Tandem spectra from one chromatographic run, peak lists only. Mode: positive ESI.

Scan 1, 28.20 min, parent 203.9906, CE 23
strong (>30%): 203.9903
medium (5-30%): 53.0537 88.9784 130.1100

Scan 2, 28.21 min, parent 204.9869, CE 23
strong (>30%): 204.9865
medium (5-30%): 88.9783 144.8546

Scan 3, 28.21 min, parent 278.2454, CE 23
strong (>30%): 88.9208 89.0677 114.0469 167.0361 233.8499 243.8433

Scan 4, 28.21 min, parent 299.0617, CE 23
strong (>30%): 61.0580 203.0829 299.0617

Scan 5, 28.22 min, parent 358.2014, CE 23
strong (>30%): 83.8738 116.0400 153.9948 211.1945 211.2072 219.8536 274.1845 300.1942 335.3005 358.2021

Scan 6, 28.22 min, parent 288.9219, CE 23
strong (>30%): 51.0621 62.0916 79.0538 129.9430 220.9352

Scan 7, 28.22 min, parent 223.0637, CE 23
strong (>30%): 223.0632
medium (5-30%): 61.9626 135.9462

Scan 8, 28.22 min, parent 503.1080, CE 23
strong (>30%): 58.9150 62.0654 220.8599 281.0510 299.0627 331.2885 415.0376

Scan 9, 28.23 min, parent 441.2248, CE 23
strong (>30%): 441.2245
weak (<5%): 69.9639 123.0510 226.7498 252.2713 334.8743 396.6968

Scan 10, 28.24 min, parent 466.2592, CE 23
strong (>30%): 65.8913 65.9501 157.1690 228.9660 245.0372 250.0610 271.3183 322.0990 346.7931

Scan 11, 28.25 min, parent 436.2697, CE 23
strong (>30%): 164.9213 211.8802 224.2684 255.9805 404.0695

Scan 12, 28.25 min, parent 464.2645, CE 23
strong (>30%): 54.9434 88.9780 137.9737 179.2328 180.8925 188.0690 205.0100 228.9602 246.9037 261.9964 270.2785 319.3110 461.2720

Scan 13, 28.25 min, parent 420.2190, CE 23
strong (>30%): 62.0569 62.1150 71.1728 112.3868 138.4055 151.6830

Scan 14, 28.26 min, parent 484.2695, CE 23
strong (>30%): 90.9736 100.0044 168.2115 241.2555 244.1268 275.1833 484.2743

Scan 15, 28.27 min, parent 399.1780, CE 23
strong (>30%): 399.1777
weak (<5%): 143.9054 213.0661 287.3504 294.6915 334.3264

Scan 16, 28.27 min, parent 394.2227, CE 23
strong (>30%): 59.9859 74.1019 95.8748 110.9463 143.9564 202.0892 234.9046

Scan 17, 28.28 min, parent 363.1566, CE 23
strong (>30%): 363.1567
medium (5-30%): 214.0004 218.0394 228.9666 271.2536

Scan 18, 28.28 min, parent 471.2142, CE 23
strong (>30%): 202.0893 471.2146
medium (5-30%): 85.0141 116.8477 177.1682 218.2306 228.9667 286.6959 360.0558 399.4617

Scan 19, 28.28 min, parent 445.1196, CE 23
strong (>30%): 52.9010 52.9514 74.0154 84.0635 138.8930 156.9126 202.0660 211.9221 258.7368 431.7022

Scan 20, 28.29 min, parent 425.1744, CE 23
strong (>30%): 425.1741
medium (5-30%): 54.6128 61.3297 65.6665 68.5944 69.3805 75.4276 117.1874 156.5559 167.2266 193.1479 195.2927

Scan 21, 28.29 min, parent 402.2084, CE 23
strong (>30%): 51.5881 71.6323 95.4768 129.2034 151.9370 183.2096 188.6065 194.1318 278.6533

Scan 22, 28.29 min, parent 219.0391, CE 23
strong (>30%): 219.0388
medium (5-30%): 75.9006 125.0216

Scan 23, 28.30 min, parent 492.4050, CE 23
strong (>30%): 228.9663
medium (5-30%): 188.8663 245.2847 308.6721 370.8768

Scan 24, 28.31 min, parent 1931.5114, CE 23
strong (>30%): 167.2575 228.9613 685.3807 789.5161 844.9689 1530.6167 1688.3040

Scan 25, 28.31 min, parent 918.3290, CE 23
strong (>30%): 202.0894 239.9032 452.8503 882.8810

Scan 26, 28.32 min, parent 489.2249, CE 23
strong (>30%): 489.2250
medium (5-30%): 202.0894 220.2130 237.7430 349.1618 394.8196

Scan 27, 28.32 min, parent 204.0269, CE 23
strong (>30%): 204.0268
medium (5-30%): 128.0793 170.0677

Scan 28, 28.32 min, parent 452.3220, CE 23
strong (>30%): 55.9205 88.9782 202.0894 374.6974

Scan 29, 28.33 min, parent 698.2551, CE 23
strong (>30%): 85.9598 197.0317 202.0893 254.7267 265.8409 369.1233 381.9239 402.6743 526.7955 548.5170

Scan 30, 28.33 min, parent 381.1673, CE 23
strong (>30%): 381.1671
medium (5-30%): 155.1380 317.0611
weak (<5%): 59.9830 91.0286 153.9232

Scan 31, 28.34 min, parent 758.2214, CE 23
strong (>30%): 281.0501 299.0616 355.0694 359.0279 415.0373 429.0887 503.1072
medium (5-30%): 80.9480 149.0450 167.0553 221.0843 223.0638 225.0435 228.9722 239.0956 295.1042 307.3069 315.2383 341.0193 369.1211 450.1857 475.0043

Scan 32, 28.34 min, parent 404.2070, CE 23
strong (>30%): 64.2552 87.6145 160.5016 359.6188 366.2120

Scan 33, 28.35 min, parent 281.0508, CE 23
strong (>30%): 53.0257 54.0038 197.9045 250.0629 250.0813 276.7076 281.0506

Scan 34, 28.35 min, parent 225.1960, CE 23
strong (>30%): 225.1961
medium (5-30%): 53.9976

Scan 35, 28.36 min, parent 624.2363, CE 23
strong (>30%): 358.2884 542.1408 585.0822 603.7462

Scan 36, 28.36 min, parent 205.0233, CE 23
strong (>30%): 202.0780 205.0232
medium (5-30%): 46.0150 49.0571 61.0149 62.9106 69.0635 71.9214 85.9311 88.9782 203.0857

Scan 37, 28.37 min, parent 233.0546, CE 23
strong (>30%): 202.0774 233.0543
medium (5-30%): 57.0089 88.9782 217.1375

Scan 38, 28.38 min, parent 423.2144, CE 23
strong (>30%): 202.0780 423.2141
medium (5-30%): 54.9764 102.9788 152.0402 198.9549 249.8760

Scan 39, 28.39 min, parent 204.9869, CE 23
strong (>30%): 202.0778 204.9870
medium (5-30%): 47.9810 88.9783 133.0820 169.0857

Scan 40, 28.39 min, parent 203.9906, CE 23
strong (>30%): 202.0779 203.9906
medium (5-30%): 82.9363

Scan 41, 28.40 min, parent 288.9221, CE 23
strong (>30%): 202.0779
medium (5-30%): 62.0911

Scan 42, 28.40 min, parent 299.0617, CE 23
strong (>30%): 202.0779 228.9611
medium (5-30%): 51.0496 77.8746

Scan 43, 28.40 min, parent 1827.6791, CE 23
strong (>30%): 175.7107 202.0779 203.0822
medium (5-30%): 213.3874 221.1853 237.1867 355.1001 624.3168 1233.0729

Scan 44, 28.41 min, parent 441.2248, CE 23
strong (>30%): 441.2245
weak (<5%): 149.8237 164.8344 198.9251

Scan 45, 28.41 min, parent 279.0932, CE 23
strong (>30%): 279.0932
medium (5-30%): 56.5009 58.4516 66.0286 67.6526 68.7939 75.1655 102.4979 110.7944 122.8900 168.7771 168.7874 170.3303 230.5929

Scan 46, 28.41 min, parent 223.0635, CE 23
strong (>30%): 223.0641
medium (5-30%): 70.9835 71.0932 71.9455 135.0807

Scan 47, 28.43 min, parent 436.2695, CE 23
strong (>30%): 76.0764 86.8986 204.8236 228.9692

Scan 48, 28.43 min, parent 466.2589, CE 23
strong (>30%): 228.9660
medium (5-30%): 89.1229 115.0301 143.0869 143.1852 177.0517 215.1352

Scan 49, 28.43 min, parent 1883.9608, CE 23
strong (>30%): 181.9300 203.0704 242.0764 328.7663 442.3506 649.0753 1317.1864 1487.0160 1751.0958

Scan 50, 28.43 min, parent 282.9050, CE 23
strong (>30%): 53.9771 67.0943 119.1036 233.0187 272.9113

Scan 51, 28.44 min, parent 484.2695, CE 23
strong (>30%): 215.9572 228.9616 243.0096 278.1351 292.1789 346.3085 372.3776 484.2766

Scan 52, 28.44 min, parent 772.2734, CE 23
strong (>30%): 89.0161 143.9398 179.1496 228.9686 248.8595 317.8037 341.9705 356.7054 493.7659

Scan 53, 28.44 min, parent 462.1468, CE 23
strong (>30%): 84.0246 89.9968 92.8625 92.8662 445.7648

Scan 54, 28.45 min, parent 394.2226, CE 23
strong (>30%): 51.6911 84.5725 198.8448 250.4295 328.9605

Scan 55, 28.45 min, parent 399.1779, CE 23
strong (>30%): 399.1776
weak (<5%): 50.0696 78.0114 80.0727 99.0511 106.8523 161.0119 293.9239

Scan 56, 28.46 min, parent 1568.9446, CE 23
strong (>30%): 185.7210 202.0892 277.3022 428.4211 788.6420 1268.9233

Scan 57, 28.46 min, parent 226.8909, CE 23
strong (>30%): 52.7405 63.1323 64.6050 73.9248 74.5187 196.9408 226.8907

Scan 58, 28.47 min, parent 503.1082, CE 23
strong (>30%): 149.0448 167.0549 202.0895 247.1506 281.0513 299.0620 325.3900 356.9909 415.0370

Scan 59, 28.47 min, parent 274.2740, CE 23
strong (>30%): 274.2738
medium (5-30%): 50.0497 54.8975 56.9792 67.9659

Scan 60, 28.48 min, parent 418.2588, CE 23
strong (>30%): 59.0693 88.9782 100.8759 101.8707 110.0870 137.1560 154.8809 165.8337 166.8306 259.3112 271.9714 289.3324

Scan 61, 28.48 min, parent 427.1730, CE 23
strong (>30%): 228.9666 427.1727
medium (5-30%): 78.1010 80.0268 116.0411 202.0894 296.1851 314.9144

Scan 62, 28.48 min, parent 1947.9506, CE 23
strong (>30%): 228.9668 338.7856 541.4003 814.1320 897.4564 970.2719 1238.0057

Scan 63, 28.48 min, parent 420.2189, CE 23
strong (>30%): 51.0816 75.0832 92.9167 228.9729 371.7238 372.3918

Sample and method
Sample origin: Homo sapiens
MS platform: Thermo Orbitrap Exploris 240
Preparation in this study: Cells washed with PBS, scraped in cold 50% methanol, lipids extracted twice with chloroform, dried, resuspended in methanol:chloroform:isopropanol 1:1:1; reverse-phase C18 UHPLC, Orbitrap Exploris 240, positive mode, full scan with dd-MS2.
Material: cultured fibroblast cells
Strain: HFF-hTERT fibroblasts
Treatment: HCMV infection (TB40/E-GFP)
Time: 48 hours post infection
Project: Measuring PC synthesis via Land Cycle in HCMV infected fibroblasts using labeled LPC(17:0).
